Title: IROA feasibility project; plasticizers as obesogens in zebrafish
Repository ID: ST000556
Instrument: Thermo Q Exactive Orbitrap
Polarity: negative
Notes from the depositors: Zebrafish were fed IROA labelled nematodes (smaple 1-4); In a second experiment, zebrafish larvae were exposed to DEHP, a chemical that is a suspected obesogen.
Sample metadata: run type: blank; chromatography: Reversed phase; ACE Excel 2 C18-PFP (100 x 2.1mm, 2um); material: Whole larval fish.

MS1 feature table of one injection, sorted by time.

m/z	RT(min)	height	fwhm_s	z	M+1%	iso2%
92.928	16.96	3.8e4	22	-	-	-
96.969	16.96	3.5e4	72	-	-	-
240.928	16.96	2.6e4	66	-	-	-
384.936	16.96	7.0e4	164	-	-	-
162.982	16.97	5.6e4	126	-	-	-
520.909	16.97	3.5e4	72	-	-	-
578.867	16.97	2.0e4	35	-	-	-
172.941	16.97	1.5e4	22	-	-	-
452.921	16.97	5.8e4	117	-	-	-
442.893	16.97	3.9e4	42	-	-	-
141.923	16.98	1.9e4	15	-	-	-
155.021	16.98	1.5e4	26	-	-	-
180.973	16.98	1.5e5	332	-	-	-
92.007	16.98	4.4e4	4	-	-	-
925.383	16.98	2.3e4	53	-	-	-
500.853	16.98	1.6e4	27	-	-	-
296.890	16.99	3.3e4	42	-	-	-
115.920	17.00	1.5e4	4	-	-	-
538.126	17.00	1.4e4	4	-	-	-
89.024	17.00	1.8e4	30	-	-	-
230.899	17.00	1.3e4	29	-	-	-
160.051	17.01	1.4e5	1	-	-	-
96.009	17.01	1.1e5	1	-	-	-
156.057	17.01	1.1e5	1	-	-	-
146.072	17.01	1.1e5	1	-	-	-
137.036	17.01	7.5e4	2	-	-	-
183.067	17.01	7.0e4	2	-	-	-
88.005	17.01	6.1e4	1	-	-	-
129.046	17.01	5.9e4	1	-	-	-
96.020	17.01	5.4e4	1	-	-	-
173.082	17.01	4.6e4	1	-	-	-
185.047	17.01	4.3e4	3	-	-	-
162.078	17.01	3.1e4	1	-	-	-
127.051	17.01	2.6e4	1	-	-	-
186.078	17.02	1.2e5	3	-	-	-
175.062	17.02	1.1e5	3	-	-	-
158.036	17.02	9.8e4	4	-	-	-
196.063	17.02	9.5e4	3	-	-	-
135.068	17.02	8.7e4	3	-	-	-
137.047	17.02	7.3e4	3	-	-	-
198.078	17.02	6.6e4	3	-	-	-
126.031	17.02	6.2e4	1	-	-	-
181.052	17.02	5.8e4	4	-	-	-
135.020	17.02	4.5e4	3	-	-	-
164.058	17.02	2.4e4	1	-	-	-
227.069	17.02	2.1e4	1	-	-	-
208.050	17.02	1.8e4	3	-	-	-
168.032	17.02	1.5e5	3	-	-	-
188.057	17.02	1.4e5	2	-	-	-
160.039	17.02	1.2e5	3	-	-	-
146.023	17.02	1.2e5	2	-	-	-
80.025	17.02	1.1e5	3	-	-	-
167.036	17.02	1.1e5	4	-	-	-
199.073	17.02	9.3e4	2	-	-	-
155.024	17.02	9.0e4	3	-	-	-
123.044	17.02	8.2e4	2	-	-	-
174.079	17.02	8.1e4	2	-	-	-
146.060	17.02	8.0e4	3	-	-	-
176.057	17.02	7.4e4	2	-	-	-
173.071	17.02	6.9e4	2	-	-	-
200.057	17.02	6.1e4	2	-	-	-
148.063	17.02	6.0e4	3	-	-	-
166.016	17.02	6.0e4	1	-	-	-
185.071	17.02	5.1e4	3	-	-	-
171.031	17.02	5.0e4	4	-	-	-
223.073	17.02	4.8e4	3	-	-	-
173.058	17.02	4.7e4	2	-	-	-
187.050	17.02	4.7e4	2	-	-	-
160.027	17.02	4.3e4	3	-	-	-
179.057	17.02	4.2e4	2	-	-	-
173.035	17.02	4.0e4	2	-	-	-
169.027	17.02	3.7e4	2	-	-	-
201.052	17.02	3.7e4	1	-	-	-
236.069	17.02	3.3e4	1	-	-	-
207.042	17.02	2.9e4	2	-	-	-
238.084	17.02	2.8e4	2	-	-	-
195.055	17.02	2.7e4	3	-	-	-
186.054	17.02	1.6e4	2	-	-	-
225.053	17.02	1.3e4	2	-	-	-
93.020	17.02	1.2e5	3	-	-	-
183.043	17.02	1.2e5	2	-	-	-
138.031	17.02	1.2e5	2	-	-	-
148.039	17.02	1.1e5	2	-	-	-
185.058	17.02	1.0e5	2	-	-	-
157.040	17.02	9.7e4	3	-	-	-
136.015	17.02	8.7e4	2	-	-	-
186.042	17.02	7.1e4	2	-	-	-
209.057	17.02	7.1e4	2	-	-	-
162.043	17.02	6.1e4	1	-	-	-
184.051	17.02	6.1e4	3	-	-	-
159.043	17.02	5.8e4	2	-	-	-
163.026	17.02	5.0e4	2	-	-	-
175.051	17.02	5.0e4	2	-	-	-
151.026	17.02	4.7e4	2	-	-	-
177.042	17.02	4.6e4	2	-	-	-
161.035	17.02	4.5e4	1	-	-	-
213.053	17.02	4.2e4	1	-	-	-
123.007	17.02	4.2e4	2	-	-	-
151.063	17.02	4.1e4	1	-	-	-
187.074	17.02	3.7e4	1	-	-	-
198.042	17.02	3.2e4	2	-	-	-
215.069	17.02	3.1e4	2	-	-	-
76.006	17.02	3.1e4	5	-	-	-
137.023	17.02	2.9e4	2	-	-	-
100.999	17.02	2.8e4	1	-	-	-
210.053	17.02	2.8e4	2	-	-	-
175.026	17.02	2.4e4	2	-	-	-
129.020	17.03	1.3e5	3	-	-	-
171.056	17.03	1.3e5	2	-	-	-
211.073	17.03	1.0e5	2	-	-	-
150.054	17.03	7.3e4	2	-	-	-
171.043	17.03	6.5e4	3	-	-	-
84.022	17.03	6.3e4	2	-	-	-
198.067	17.03	5.2e4	2	-	-	-
210.066	17.03	4.1e4	2	-	-	-
189.042	17.03	2.8e4	3	-	-	-
78.009	17.03	2.3e4	2	-	-	-
221.058	17.03	2.2e4	3	-	-	-
173.046	17.03	1.2e5	3	-	-	-
199.037	17.03	2.6e4	2	-	-	-
204.053	17.03	2.4e4	2	-	-	-
190.037	17.03	2.1e4	2	-	-	-
195.042	17.04	6.5e4	2	-	-	-
162.055	17.04	6.3e4	2	-	-	-
181.039	17.04	3.1e4	2	-	-	-
224.069	17.04	2.9e4	2	-	-	-
222.053	17.04	2.7e4	2	-	-	-
142.028	17.04	1.4e5	4	-	-	-
183.055	17.04	1.4e5	3	-	-	-
106.028	17.04	1.4e5	3	-	-	-
123.020	17.04	1.4e5	7	-	-	-
156.044	17.04	1.3e5	3	-	-	-
135.044	17.04	1.3e5	3	-	-	-
169.051	17.04	1.2e5	4	-	-	-
115.018	17.04	5.9e4	3	-	-	-
98.012	17.04	5.3e4	4	-	-	-
84.009	17.04	4.2e4	12	-	-	-
181.027	17.04	3.0e4	2	-	-	-
183.031	17.04	1.8e4	1	-	-	-
197.070	17.04	3.1e4	2	-	-	-
163.039	17.04	1.8e4	3	-	-	-
167.024	17.05	2.7e4	1	-	-	-
81.004	17.05	1.6e4	2	-	-	-
154.028	17.05	1.3e5	3	-	-	-
121.004	17.05	9.0e4	4	-	-	-
102.022	17.05	7.2e4	4	-	-	-
145.028	17.05	6.0e4	5	-	-	-
165.020	17.05	5.6e4	2	1	16	-
154.041	17.05	4.8e4	3	-	-	-
194.047	17.05	3.7e4	4	-	-	-
126.010	17.05	3.5e4	3	-	-	-
147.020	17.05	3.0e4	2	-	-	-
153.020	17.05	2.7e4	1	-	-	-
130.017	17.05	2.6e4	2	-	-	-
208.063	17.05	2.2e4	1	-	-	-
109.942	17.05	1.9e4	2	-	-	-
193.039	17.05	1.8e4	2	-	-	-
180.044	17.05	1.6e4	1	-	-	-
192.032	17.05	1.6e4	4	-	-	-
168.056	17.05	1.5e4	1	-	-	-
168.020	17.05	1.5e4	2	-	-	-
171.934	17.05	1.3e4	1	-	-	-
127.018	17.05	1.1e5	2	-	-	-
168.044	17.05	7.0e4	4	-	-	-
117.010	17.05	5.3e4	2	-	-	-
104.038	17.05	4.9e4	6	-	-	-
140.013	17.05	4.5e4	3	-	-	-
180.032	17.05	3.9e4	3	-	-	-
138.010	17.05	3.6e4	1	-	-	-
104.001	17.05	2.9e4	2	-	-	-
112.006	17.05	2.9e4	1	-	-	-
153.033	17.05	2.6e4	3	-	-	-
108.949	17.05	2.4e4	2	-	-	-
136.028	17.05	2.2e4	5	-	-	-
179.036	17.05	2.0e4	2	-	-	-
152.939	17.05	1.9e4	1	-	-	-
166.040	17.05	1.8e4	1	-	-	-
85.004	17.06	8.3e4	7	-	-	-
133.945	17.06	1.6e4	2	-	-	-
124.944	17.06	1.3e4	2	-	-	-
126.022	17.06	1.9e4	1	-	-	-
82.971	17.07	1.9e4	7	-	-	-
80.974	17.07	3.1e4	8	-	-	-
112.015	17.09	2.0e4	6	-	-	-
87.019	17.10	4.7e4	5	-	-	-
114.007	17.10	1.5e4	3	-	-	-
83.001	17.10	1.8e4	6	-	-	-
115.051	17.16	1.6e4	10	-	-	-
83.996	17.28	2.3e4	16	-	-	-
